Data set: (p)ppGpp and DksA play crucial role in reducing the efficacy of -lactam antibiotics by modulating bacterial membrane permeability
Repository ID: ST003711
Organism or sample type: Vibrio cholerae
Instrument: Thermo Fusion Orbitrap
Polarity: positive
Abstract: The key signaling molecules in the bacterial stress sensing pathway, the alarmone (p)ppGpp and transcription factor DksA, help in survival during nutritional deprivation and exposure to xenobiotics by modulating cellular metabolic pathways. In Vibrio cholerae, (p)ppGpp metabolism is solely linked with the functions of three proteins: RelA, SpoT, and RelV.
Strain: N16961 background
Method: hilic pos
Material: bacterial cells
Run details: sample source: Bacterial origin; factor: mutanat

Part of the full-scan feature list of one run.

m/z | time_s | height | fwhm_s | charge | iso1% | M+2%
332.2068 | 72 | 2.1e4 | 7 | - | - | -
255.1591 | 72 | 1.7e4 | 7 | - | - | -
636.7802 | 74 | 5.6e4 | 7 | - | - | -
256.8505 | 74 | 4.8e4 | 7 | - | - | -
777.5442 | 74 | 4.7e4 | 7 | - | - | -
665.7965 | 74 | 4.2e4 | 7 | 3 | 85 | -
464.2281 | 74 | 4.2e4 | 7 | - | - | -
799.5574 | 74 | 3.8e4 | 7 | - | - | -
607.7635 | 74 | 3.8e4 | 7 | - | - | -
857.5994 | 74 | 3.5e4 | 7 | 2 | 91 | -
880.1141 | 74 | 3.1e4 | 7 | - | - | -
123.0805 | 74 | 3.1e4 | 11 | - | - | -
872.5454 | 74 | 2.6e4 | 11 | - | - | -
812.5632 | 74 | 1.7e4 | 9 | - | - | -
345.1311 | 75 | 5.1e4 | 7 | - | - | -
505.3120 | 75 | 4.0e4 | 7 | - | - | -
329.1362 | 75 | 3.9e4 | 7 | - | - | -
332.2796 | 75 | 3.7e4 | 11 | - | - | -
819.5131 | 75 | 3.4e4 | 9 | - | - | -
357.1311 | 75 | 2.6e4 | 7 | - | - | -
774.5277 | 77 | 3.6e4 | 7 | - | - | -
231.0994 | 77 | 2.6e4 | 30 | - | - | -
746.4966 | 79 | 5.0e4 | 7 | - | - | -
748.5125 | 79 | 5.0e4 | 11 | 1 | 45 | -
244.1907 | 79 | 4.9e4 | 9 | - | - | -
315.2041 | 79 | 2.9e4 | 9 | - | - | -
601.3696 | 79 | 2.8e4 | 7 | - | - | -
390.2487 | 79 | 2.6e4 | 9 | - | - | -
702.9530 | 81 | 6.3e4 | 5 | 2 | 60 | -
430.9608 | 81 | 6.3e4 | 7 | 3 | 66 | -
583.2551 | 81 | 5.9e4 | 5 | - | - | -
700.4314 | 81 | 5.4e4 | 7 | - | - | -
606.3707 | 81 | 5.3e4 | 7 | - | - | -
511.3274 | 81 | 5.3e4 | 5 | - | - | -
242.2842 | 81 | 5.0e4 | 5 | - | - | -
577.3665 | 81 | 4.9e4 | 7 | - | - | -
525.3533 | 81 | 4.7e4 | 7 | 3 | 119 | -
334.2951 | 81 | 4.6e4 | 5 | - | - | -
787.5267 | 81 | 4.5e4 | 7 | 2 | 90 | -
652.4116 | 81 | 4.2e4 | 7 | - | - | -
